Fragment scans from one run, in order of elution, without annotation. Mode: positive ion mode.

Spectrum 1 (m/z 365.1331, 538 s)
80.946 / 23; 119.091 / 23; 158.965 / 100; 159.116 / 18
168.039 / 19; 179.104 / 19; 184.895 / 18; 187.139 / 17
203.095 / 16; 221.115 / 16; 226.948 / 70; 252.882 / 31
363.238 / 25; 363.296 / 22

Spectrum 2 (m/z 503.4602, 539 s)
125.061 / 36; 152.008 / 49; 168.041 / 37; 169.037 / 40
184.879 / 45; 185.005 / 37; 212.999 / 40; 388.853 / 77
457.278 / 62; 458.287 / 47; 500.968 / 39; 501.248 / 44
501.338 / 73; 501.396 / 100

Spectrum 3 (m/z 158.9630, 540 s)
90.976 / 100; 117.956 / 11

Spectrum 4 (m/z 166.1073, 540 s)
81.034 / 2; 84.048 / 5; 107.060 / 10; 124.088 / 100
125.084 / 17; 126.064 / 2; 142.071 / 2; 147.090 / 2
148.090 / 9; 149.076 / 6; 150.063 / 3

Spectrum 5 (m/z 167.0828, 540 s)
84.044 / 10; 108.065 / 3; 123.095 / 4; 124.086 / 100
125.088 / 24; 126.090 / 5; 127.074 / 5; 135.076 / 3
148.070 / 2; 148.086 / 3; 149.072 / 7; 150.070 / 3
150.093 / 2; 151.014 / 6

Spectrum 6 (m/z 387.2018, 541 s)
160.946 / 8; 184.885 / 17; 211.159 / 10; 215.922 / 11
255.119 / 12; 316.998 / 7; 317.224 / 13; 340.141 / 8
341.192 / 9; 385.157 / 8; 385.209 / 11; 385.257 / 38
385.302 / 10; 387.196 / 100

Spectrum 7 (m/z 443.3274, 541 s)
80.950 / 100; 151.080 / 48; 178.986 / 49; 184.889 / 48
251.959 / 52; 256.136 / 52; 260.948 / 44; 312.957 / 49
371.279 / 56; 373.203 / 54; 399.228 / 46; 400.246 / 54
441.180 / 51; 441.212 / 44

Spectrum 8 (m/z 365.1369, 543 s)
90.979 / 29; 140.064 / 8; 158.944 / 8; 158.962 / 28
184.886 / 14; 226.951 / 11; 236.052 / 10; 248.991 / 7
252.879 / 23; 298.946 / 7; 320.854 / 13; 324.168 / 11
357.031 / 10; 365.138 / 100

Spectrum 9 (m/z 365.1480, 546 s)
90.976 / 27; 123.093 / 22; 134.075 / 59; 158.965 / 100
168.039 / 19; 190.904 / 19; 219.064 / 24; 226.898 / 22
226.947 / 64; 241.079 / 19; 246.114 / 20; 266.167 / 19
319.928 / 21; 320.884 / 29

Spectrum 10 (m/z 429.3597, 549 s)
90.978 / 42; 97.101 / 18; 158.963 / 33; 163.112 / 17
165.091 / 74; 177.086 / 33; 191.105 / 15; 201.134 / 14
206.122 / 18; 226.951 / 75; 247.154 / 16; 397.190 / 14
427.250 / 30; 427.307 / 100

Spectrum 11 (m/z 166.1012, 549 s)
83.060 / 2; 84.046 / 2; 95.048 / 1; 107.061 / 3
123.092 / 2; 124.087 / 80; 125.086 / 3; 126.059 / 2
126.077 / 1; 127.088 / 1; 148.088 / 6; 149.087 / 4
150.064 / 1; 166.099 / 100

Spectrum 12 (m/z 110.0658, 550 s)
83.061 / 69; 97.013 / 100; 108.060 / 90

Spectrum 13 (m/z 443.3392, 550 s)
80.948 / 43; 83.061 / 55; 90.976 / 95; 101.068 / 57
106.971 / 50; 137.058 / 92; 163.145 / 48; 194.130 / 62
199.048 / 63; 218.158 / 53; 226.945 / 78; 264.211 / 45
331.955 / 48; 399.238 / 100

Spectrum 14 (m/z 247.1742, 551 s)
83.061 / 3; 107.970 / 3; 124.087 / 100; 125.089 / 7
145.934 / 2; 148.089 / 11; 149.085 / 3; 160.060 / 2
176.039 / 2; 177.110 / 3; 185.886 / 2; 188.064 / 3
189.115 / 2; 204.130 / 5

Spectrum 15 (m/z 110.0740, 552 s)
88.005 / 20; 110.073 / 100

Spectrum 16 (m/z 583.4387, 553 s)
87.043 / 65; 119.159 / 48; 242.285 / 41; 263.955 / 44
278.211 / 57; 285.245 / 61; 331.943 / 46; 340.298 / 56
524.391 / 53; 537.321 / 42; 549.494 / 100; 574.385 / 41
580.487 / 46; 581.343 / 47

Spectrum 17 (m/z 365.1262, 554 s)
90.980 / 100; 123.044 / 16; 138.064 / 21; 158.957 / 17
184.891 / 52; 191.038 / 15; 217.154 / 15; 226.949 / 51
252.876 / 53; 307.185 / 17; 307.228 / 21; 348.162 / 17
349.135 / 14; 363.168 / 20

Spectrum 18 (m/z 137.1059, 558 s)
80.949 / 16; 109.078 / 19; 119.061 / 12; 120.058 / 11
121.049 / 17; 121.083 / 12; 122.087 / 16; 137.105 / 100

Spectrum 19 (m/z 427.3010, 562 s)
80.948 / 12; 90.977 / 42; 158.947 / 8; 190.904 / 16
191.005 / 8; 209.082 / 8; 223.090 / 8; 226.952 / 14
245.091 / 11; 258.901 / 9; 295.899 / 8; 425.207 / 12
425.238 / 15; 427.303 / 100

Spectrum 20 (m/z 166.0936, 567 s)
83.064 / 3; 84.045 / 3; 84.058 / 2; 95.085 / 2
107.060 / 4; 123.852 / 3; 124.088 / 100; 125.078 / 9
127.080 / 2; 147.093 / 4; 148.083 / 8; 149.074 / 4
150.116 / 2; 151.012 / 2

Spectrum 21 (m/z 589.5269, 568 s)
101.071 / 15; 123.127 / 10; 216.920 / 15; 235.960 / 22
263.957 / 12; 265.256 / 19; 310.307 / 12; 311.297 / 21
433.137 / 10; 587.299 / 11; 587.417 / 10; 587.495 / 97
587.548 / 100; 589.520 / 65

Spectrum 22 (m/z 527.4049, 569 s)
90.979 / 11; 158.966 / 12; 226.954 / 15; 245.147 / 19
327.231 / 55; 328.238 / 20; 354.195 / 10; 368.953 / 10
507.501 / 14; 509.398 / 22; 524.321 / 13; 525.257 / 12
525.323 / 21; 527.403 / 100

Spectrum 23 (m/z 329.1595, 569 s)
90.975 / 6; 91.980 / 8; 95.085 / 6; 116.059 / 7
123.042 / 6; 125.020 / 7; 158.960 / 9; 165.124 / 14
203.055 / 6; 268.182 / 7; 287.101 / 7; 327.166 / 24
327.381 / 6; 329.159 / 100

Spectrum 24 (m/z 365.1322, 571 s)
90.977 / 5; 108.988 / 2; 158.964 / 6; 162.996 / 3
179.109 / 2; 226.952 / 18; 282.899 / 3; 295.115 / 3
295.897 / 4; 307.160 / 2; 363.171 / 4; 363.220 / 5
363.289 / 3; 365.136 / 100

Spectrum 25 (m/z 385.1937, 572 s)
80.025 / 13; 121.065 / 13; 143.070 / 13; 147.004 / 13
197.072 / 15; 211.153 / 12; 216.920 / 21; 225.073 / 13
296.329 / 19; 318.990 / 12; 335.695 / 13; 341.195 / 38
383.205 / 20; 383.279 / 100

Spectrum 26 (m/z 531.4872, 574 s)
82.948 / 5; 158.030 / 5; 158.963 / 10; 195.974 / 16
203.093 / 6; 226.952 / 32; 235.957 / 9; 259.008 / 6
276.036 / 6; 368.950 / 6; 414.066 / 5; 436.940 / 11
529.461 / 6; 531.487 / 100

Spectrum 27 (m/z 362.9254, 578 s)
87.975 / 11; 90.977 / 51; 105.005 / 10; 158.964 / 32
226.899 / 10; 226.951 / 100; 248.116 / 9; 295.094 / 10
295.111 / 11; 296.967 / 9; 305.127 / 13; 305.159 / 11
336.990 / 9; 361.145 / 34

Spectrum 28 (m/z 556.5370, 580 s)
254.288 / 22; 266.284 / 25; 284.291 / 26; 352.896 / 22
515.330 / 26; 520.517 / 28; 538.534 / 100; 539.529 / 32
553.298 / 19; 553.346 / 39; 553.842 / 31; 554.335 / 41
554.419 / 42; 556.536 / 70

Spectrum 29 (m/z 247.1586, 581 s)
83.056 / 5; 124.058 / 6; 124.087 / 100; 125.087 / 17
137.982 / 3; 204.088 / 10; 206.142 / 16; 245.131 / 5
247.158 / 12

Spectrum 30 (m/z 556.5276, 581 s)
195.971 / 36; 267.295 / 32; 272.250 / 27; 284.293 / 33
295.151 / 25; 341.116 / 25; 538.521 / 100; 550.702 / 24
553.344 / 37; 553.856 / 54; 554.366 / 49; 554.436 / 24
554.877 / 24; 556.524 / 60

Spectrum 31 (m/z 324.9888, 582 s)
87.977 / 12; 90.977 / 100; 133.091 / 11; 148.009 / 11
158.965 / 20; 190.021 / 14; 192.061 / 10; 193.079 / 10
195.975 / 10; 221.110 / 10; 240.878 / 9; 265.299 / 10
297.982 / 10; 323.154 / 12

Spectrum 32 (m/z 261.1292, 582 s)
90.975 / 19; 105.012 / 6; 126.026 / 12; 152.113 / 6
165.077 / 3; 169.086 / 4; 174.131 / 5; 175.098 / 5
176.114 / 6; 191.901 / 4; 221.000 / 5; 230.190 / 5
259.282 / 5; 261.130 / 100

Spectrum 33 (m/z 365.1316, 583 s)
90.977 / 39; 123.118 / 4; 148.091 / 4; 158.963 / 22
163.003 / 6; 170.034 / 4; 226.953 / 25; 230.986 / 4
253.929 / 4; 291.232 / 4; 307.088 / 4; 321.145 / 4
363.253 / 6; 365.136 / 100

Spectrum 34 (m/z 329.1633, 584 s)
80.024 / 12; 90.975 / 100; 104.976 / 14; 137.056 / 12
149.052 / 19; 161.003 / 12; 172.985 / 10; 184.067 / 10
184.991 / 11; 190.899 / 13; 203.052 / 12; 207.121 / 32
269.137 / 12; 285.161 / 11

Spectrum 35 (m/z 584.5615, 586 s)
211.097 / 22; 265.276 / 16; 268.265 / 19; 282.275 / 17
298.311 / 60; 304.236 / 24; 548.543 / 42; 566.550 / 56
567.555 / 20; 581.056 / 18; 582.319 / 26; 582.366 / 82
582.875 / 73; 584.554 / 100

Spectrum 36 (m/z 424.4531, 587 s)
92.081 / 5; 100.111 / 7; 109.095 / 4; 137.055 / 6
221.122 / 4; 223.093 / 6; 234.030 / 6; 253.963 / 4
319.137 / 5; 351.188 / 4; 377.920 / 4; 381.158 / 4
422.238 / 5; 424.451 / 100

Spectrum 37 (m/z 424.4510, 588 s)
90.975 / 16; 135.002 / 9; 142.056 / 7; 148.008 / 6
163.002 / 6; 205.045 / 7; 212.036 / 6; 221.115 / 6
276.042 / 6; 331.366 / 6; 354.984 / 7; 379.304 / 7
422.228 / 7; 424.453 / 100

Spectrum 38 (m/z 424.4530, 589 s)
90.975 / 11; 123.037 / 9; 133.090 / 12; 152.972 / 8
164.952 / 8; 170.034 / 9; 195.130 / 9; 273.191 / 9
293.131 / 10; 378.219 / 8; 382.975 / 9; 407.192 / 8
422.227 / 11; 424.455 / 100

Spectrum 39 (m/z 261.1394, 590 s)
76.915 / 23; 90.979 / 83; 126.028 / 100; 135.003 / 26
148.006 / 18; 177.114 / 18; 177.151 / 23; 189.094 / 35
193.141 / 28; 196.023 / 19; 203.126 / 20; 213.981 / 30

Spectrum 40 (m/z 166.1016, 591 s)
83.061 / 2; 84.046 / 2; 95.040 / 2; 102.969 / 3
105.043 / 2; 107.051 / 2; 107.062 / 3; 124.088 / 87
125.079 / 11; 126.088 / 2; 140.010 / 2; 148.086 / 6
166.098 / 100

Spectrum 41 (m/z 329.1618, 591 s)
90.975 / 30; 148.001 / 15; 148.086 / 9; 148.937 / 9
149.057 / 16; 177.060 / 8; 183.063 / 22; 197.078 / 10
231.135 / 8; 261.072 / 11; 283.911 / 10; 309.038 / 9
327.392 / 10; 329.159 / 100

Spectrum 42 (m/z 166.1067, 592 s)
81.033 / 2; 84.025 / 2; 84.042 / 4; 121.083 / 2
122.086 / 1; 123.122 / 1; 124.088 / 100; 125.084 / 5
126.076 / 2; 137.112 / 2; 148.084 / 5; 149.090 / 3
150.071 / 1; 164.089 / 1

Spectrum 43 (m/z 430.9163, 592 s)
90.977 / 16; 158.960 / 23; 190.016 / 6; 209.975 / 7
210.111 / 9; 226.917 / 5; 226.952 / 100; 227.958 / 7
259.134 / 5; 385.208 / 6; 428.317 / 24; 429.233 / 17
429.278 / 31; 429.324 / 15

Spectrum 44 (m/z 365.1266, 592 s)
90.977 / 100; 105.990 / 16; 127.033 / 10; 158.934 / 9
158.965 / 53; 160.959 / 9; 166.098 / 11; 195.975 / 10
226.953 / 52; 247.116 / 11; 297.122 / 11; 363.122 / 12
363.161 / 10; 363.220 / 9

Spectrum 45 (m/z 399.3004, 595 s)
146.995 / 63; 162.995 / 70; 195.972 / 75; 226.957 / 60
233.031 / 80; 255.125 / 65; 297.129 / 63; 329.170 / 100
330.202 / 65; 330.689 / 82; 339.168 / 90; 342.178 / 52
397.178 / 90; 397.290 / 97

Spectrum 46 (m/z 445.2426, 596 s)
80.949 / 7; 144.015 / 7; 158.968 / 9; 195.976 / 11
226.955 / 16; 263.959 / 19; 295.153 / 7; 297.163 / 6
331.949 / 18; 375.254 / 6; 399.943 / 7; 443.218 / 17
443.261 / 8; 443.329 / 100

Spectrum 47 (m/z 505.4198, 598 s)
158.978 / 7; 368.990 / 9; 371.266 / 9; 399.231 / 8
439.204 / 11; 440.318 / 8; 440.958 / 8; 457.279 / 17
458.292 / 9; 464.966 / 9; 503.042 / 10; 503.285 / 100
503.361 / 12; 505.423 / 61

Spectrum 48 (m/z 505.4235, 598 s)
132.989 / 6; 135.013 / 7; 169.033 / 5; 233.039 / 7
252.872 / 8; 287.965 / 6; 391.911 / 6; 457.289 / 14
502.270 / 6; 502.351 / 7; 503.284 / 100; 503.379 / 7
503.469 / 6; 505.422 / 39

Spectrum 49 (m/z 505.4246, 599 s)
77.039 / 5; 195.973 / 5; 234.025 / 5; 252.879 / 5
253.869 / 4; 291.164 / 6; 298.980 / 5; 301.006 / 5
323.001 / 4; 389.907 / 5; 457.288 / 8; 502.389 / 5
503.282 / 93; 505.424 / 100

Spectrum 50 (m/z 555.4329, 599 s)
82.945 / 8; 87.981 / 8; 216.923 / 8; 273.177 / 29
274.181 / 14; 327.227 / 55; 328.204 / 9; 328.232 / 22
414.981 / 10; 530.325 / 9; 552.310 / 8; 553.343 / 57
553.858 / 8; 555.434 / 100

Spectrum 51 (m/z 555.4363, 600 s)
87.043 / 4; 101.066 / 5; 170.030 / 4; 203.131 / 5
216.925 / 5; 233.026 / 4; 273.184 / 18; 274.180 / 4
327.230 / 27; 328.220 / 4; 552.628 / 10; 553.358 / 6
553.849 / 11; 555.435 / 100

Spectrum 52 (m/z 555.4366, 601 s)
87.045 / 4; 155.962 / 3; 273.182 / 34; 274.184 / 5
299.201 / 4; 327.228 / 51; 328.231 / 17; 329.238 / 4
337.103 / 4; 552.630 / 5; 553.308 / 6; 553.359 / 9
553.858 / 10; 555.439 / 100

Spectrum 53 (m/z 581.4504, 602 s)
195.967 / 10; 261.129 / 7; 263.965 / 8; 285.943 / 6
299.193 / 51; 321.173 / 7; 327.230 / 72; 328.177 / 9
328.229 / 9; 349.178 / 8; 349.205 / 6; 367.976 / 11
579.360 / 7; 581.449 / 100

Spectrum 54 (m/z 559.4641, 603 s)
97.103 / 22; 101.077 / 26; 158.970 / 23; 162.913 / 21
181.119 / 23; 295.883 / 30; 367.214 / 19; 411.262 / 23
516.326 / 25; 556.440 / 23; 557.242 / 34; 557.354 / 27
557.450 / 46; 557.495 / 100

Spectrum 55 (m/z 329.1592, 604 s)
90.977 / 24; 95.047 / 8; 105.007 / 13; 123.041 / 12
139.070 / 8; 141.053 / 7; 158.971 / 8; 177.818 / 12
194.027 / 7; 195.010 / 8; 207.123 / 13; 255.133 / 8
257.105 / 11; 329.159 / 100

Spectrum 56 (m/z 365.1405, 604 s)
90.978 / 13; 109.990 / 3; 158.965 / 16; 170.963 / 4
226.951 / 17; 228.085 / 3; 250.080 / 3; 291.154 / 8
307.224 / 4; 322.991 / 4; 329.250 / 3; 345.168 / 5
363.252 / 8; 365.139 / 100

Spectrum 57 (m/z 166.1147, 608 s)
84.044 / 2; 85.044 / 2; 107.065 / 5; 123.093 / 3
124.044 / 2; 124.088 / 100; 125.080 / 12; 148.087 / 5
149.086 / 4; 149.113 / 2; 150.070 / 3

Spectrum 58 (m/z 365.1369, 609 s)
90.977 / 14; 141.089 / 4; 158.963 / 19; 226.924 / 9
226.953 / 34; 237.110 / 4; 251.134 / 4; 275.164 / 4
299.122 / 4; 305.208 / 5; 307.155 / 5; 363.174 / 10
363.213 / 4; 365.137 / 100

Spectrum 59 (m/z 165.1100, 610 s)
84.046 / 4; 122.058 / 3; 123.091 / 5; 124.088 / 100
125.083 / 12; 147.091 / 7; 148.090 / 16; 150.081 / 5
150.108 / 2; 165.114 / 35

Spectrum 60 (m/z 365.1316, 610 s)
90.976 / 16; 145.106 / 4; 158.965 / 18; 162.999 / 5
166.847 / 6; 226.951 / 39; 227.963 / 5; 230.986 / 6
243.055 / 5; 252.874 / 5; 322.153 / 6; 363.212 / 5
363.230 / 7; 365.135 / 100

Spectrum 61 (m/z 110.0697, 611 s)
97.009 / 24; 110.069 / 100

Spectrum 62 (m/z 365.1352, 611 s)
90.976 / 25; 122.016 / 5; 147.012 / 7; 158.964 / 14
159.132 / 4; 226.952 / 29; 243.102 / 4; 295.111 / 4
296.958 / 4; 362.285 / 4; 363.127 / 4; 363.171 / 6
363.253 / 6; 365.136 / 100

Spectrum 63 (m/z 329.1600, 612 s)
87.964 / 5; 90.977 / 20; 91.056 / 7; 123.041 / 9
158.961 / 10; 165.120 / 7; 191.014 / 8; 197.079 / 8
202.059 / 6; 207.125 / 7; 315.165 / 5; 327.197 / 7
327.255 / 6; 329.157 / 100

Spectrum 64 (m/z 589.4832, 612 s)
147.016 / 5; 158.963 / 7; 190.025 / 9; 226.958 / 19
273.217 / 6; 279.135 / 6; 426.907 / 10; 431.000 / 7
586.487 / 29; 587.308 / 7; 587.443 / 12; 587.495 / 17
587.550 / 100; 589.492 / 20

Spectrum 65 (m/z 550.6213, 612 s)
153.089 / 56; 195.098 / 61; 216.921 / 85; 240.068 / 58
265.099 / 58; 298.345 / 100; 345.253 / 64; 375.227 / 59
408.036 / 56; 418.971 / 58; 444.495 / 54; 470.244 / 51
507.142 / 68; 517.756 / 53

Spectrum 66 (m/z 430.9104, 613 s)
90.978 / 7; 98.895 / 6; 158.962 / 26; 226.952 / 100
226.999 / 8; 239.003 / 9; 313.146 / 8; 327.181 / 7
360.139 / 7; 385.143 / 6; 428.310 / 20; 428.351 / 7
429.227 / 16; 429.280 / 73

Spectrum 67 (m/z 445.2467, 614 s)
147.040 / 5; 152.967 / 6; 175.992 / 5; 195.969 / 7
226.955 / 11; 263.956 / 16; 284.034 / 9; 309.139 / 6
399.233 / 9; 443.214 / 7; 443.262 / 9; 443.298 / 28
443.333 / 44; 445.241 / 100

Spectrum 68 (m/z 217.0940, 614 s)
80.949 / 100; 82.944 / 58; 135.101 / 45; 148.938 / 26
174.105 / 23; 176.086 / 27; 198.154 / 25

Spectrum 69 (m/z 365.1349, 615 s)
90.976 / 28; 148.051 / 3; 158.964 / 19; 226.950 / 16
252.123 / 3; 310.121 / 3; 320.017 / 2; 321.236 / 3
323.105 / 3; 330.127 / 4; 348.159 / 3; 363.207 / 4
363.341 / 3; 365.139 / 100

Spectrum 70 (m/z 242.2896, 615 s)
85.103 / 5; 90.974 / 16; 123.073 / 3; 151.979 / 3
162.093 / 4; 173.987 / 9; 174.020 / 3; 174.129 / 3
175.008 / 5; 183.113 / 6; 195.975 / 12; 242.287 / 100

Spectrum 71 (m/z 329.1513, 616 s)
90.976 / 100; 107.016 / 29; 138.069 / 20; 183.063 / 32
190.017 / 19; 190.877 / 18; 203.056 / 22; 225.110 / 33
244.146 / 23; 256.120 / 19; 270.226 / 19; 286.993 / 22
327.140 / 27; 327.219 / 21

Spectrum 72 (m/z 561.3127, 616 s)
123.042 / 5; 133.993 / 6; 158.967 / 5; 234.124 / 5
318.948 / 6; 331.198 / 7; 337.103 / 6; 457.268 / 7
483.089 / 8; 495.985 / 8; 559.225 / 7; 559.316 / 17
559.379 / 85; 559.517 / 100

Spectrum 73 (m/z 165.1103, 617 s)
84.045 / 7; 106.057 / 3; 111.056 / 3; 118.963 / 3
123.092 / 4; 124.051 / 3; 124.086 / 100; 125.089 / 16
126.073 / 3; 141.054 / 2; 148.085 / 7; 149.078 / 3
165.114 / 46

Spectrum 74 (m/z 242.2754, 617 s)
85.094 / 100; 150.106 / 36; 152.964 / 43; 162.101 / 61
166.069 / 50; 183.086 / 68; 191.999 / 61; 200.151 / 57

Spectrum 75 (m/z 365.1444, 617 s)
90.978 / 100; 137.056 / 18; 158.937 / 18; 158.964 / 52
160.965 / 17; 193.087 / 18; 209.080 / 28; 226.950 / 92
233.950 / 26; 279.041 / 18; 291.125 / 30; 323.105 / 21
363.142 / 28; 363.182 / 43

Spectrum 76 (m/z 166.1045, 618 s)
83.061 / 5; 84.044 / 2; 107.020 / 2; 107.058 / 3
122.094 / 2; 123.094 / 2; 124.087 / 100; 125.075 / 4
125.087 / 6; 126.087 / 3; 148.087 / 4; 151.011 / 7

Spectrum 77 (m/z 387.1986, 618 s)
80.026 / 8; 87.976 / 10; 104.999 / 9; 123.043 / 7
152.009 / 13; 168.040 / 8; 269.142 / 8; 341.195 / 24
345.224 / 10; 385.181 / 16; 385.211 / 8; 385.258 / 52
385.294 / 14; 387.199 / 100

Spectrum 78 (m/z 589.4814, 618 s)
101.075 / 9; 152.963 / 9; 195.969 / 10; 222.985 / 9
226.952 / 16; 280.933 / 8; 342.656 / 8; 393.225 / 8
453.944 / 9; 494.906 / 20; 587.382 / 10; 587.429 / 17
587.552 / 100; 589.486 / 49

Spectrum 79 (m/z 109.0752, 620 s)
108.059 / 5; 108.079 / 19; 109.077 / 100

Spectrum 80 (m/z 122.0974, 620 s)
95.754 / 23; 122.098 / 100

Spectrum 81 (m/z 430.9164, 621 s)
87.979 / 5; 90.977 / 16; 123.041 / 5; 130.087 / 5
139.109 / 8; 158.958 / 9; 163.072 / 5; 226.952 / 100
286.838 / 6; 294.939 / 5; 373.139 / 7; 428.231 / 7
428.299 / 24; 429.279 / 36

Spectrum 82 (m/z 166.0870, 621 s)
83.061 / 4; 84.031 / 2; 84.064 / 3; 107.065 / 2
108.066 / 3; 109.050 / 2; 109.077 / 5; 124.051 / 5
124.087 / 100; 125.075 / 13; 126.076 / 3; 147.089 / 1
148.087 / 6; 149.095 / 5

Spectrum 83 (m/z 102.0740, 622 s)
101.071 / 100; 101.107 / 3; 102.071 / 14; 102.130 / 23

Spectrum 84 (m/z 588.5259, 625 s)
99.078 / 14; 148.087 / 7; 158.964 / 10; 191.019 / 8
195.967 / 18; 214.978 / 7; 226.951 / 12; 253.932 / 7
263.961 / 7; 281.915 / 6; 360.964 / 7; 368.954 / 18
586.301 / 10; 588.530 / 100

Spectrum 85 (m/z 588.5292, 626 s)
90.975 / 7; 195.064 / 3; 226.969 / 4; 228.026 / 5
235.955 / 3; 261.116 / 3; 291.243 / 3; 294.922 / 3
424.903 / 3; 453.216 / 3; 585.431 / 5; 586.435 / 4
586.964 / 3; 588.526 / 100

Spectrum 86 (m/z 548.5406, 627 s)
195.970 / 40; 213.985 / 30; 236.237 / 100; 250.015 / 31
252.259 / 41; 264.269 / 76; 265.269 / 55; 282.285 / 69
298.351 / 72; 429.343 / 30; 481.222 / 35; 545.371 / 33
545.458 / 33; 548.534 / 92

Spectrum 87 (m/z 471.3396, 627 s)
183.046 / 35; 185.014 / 38; 227.095 / 32; 233.020 / 100
251.106 / 31; 253.066 / 35; 258.989 / 32; 281.137 / 34
310.946 / 39; 337.109 / 49; 339.160 / 44; 344.952 / 40
468.364 / 40; 469.383 / 48

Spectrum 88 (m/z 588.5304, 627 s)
157.116 / 1; 195.968 / 2; 229.136 / 1; 233.030 / 1
235.965 / 1; 263.961 / 2; 305.250 / 3; 414.956 / 2
473.991 / 1; 494.902 / 2; 585.426 / 1; 585.527 / 3
586.510 / 2; 588.528 / 100

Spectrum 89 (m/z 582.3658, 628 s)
101.061 / 11; 141.061 / 17; 199.214 / 11; 265.255 / 18
282.279 / 30; 299.302 / 22; 331.939 / 12; 338.390 / 12
399.927 / 26; 530.359 / 14; 537.541 / 13; 538.534 / 18
580.333 / 19; 582.369 / 100

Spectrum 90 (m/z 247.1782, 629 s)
90.977 / 4; 122.100 / 4; 124.087 / 100; 125.095 / 5
129.046 / 5; 144.074 / 5; 165.109 / 8; 188.121 / 5
189.082 / 5; 205.111 / 6; 206.140 / 4; 207.090 / 5
242.864 / 4; 245.104 / 5

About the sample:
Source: Homo sapiens
Mass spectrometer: impact
This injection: extract: ethanol-water (9:1); material: feces; clinical group: healthy; time: day 2; method: C18 reverse phase, ESI positive, Maxis Impact HD
Data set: Malawi Legume Study
Keywords: Stool, metabolomics
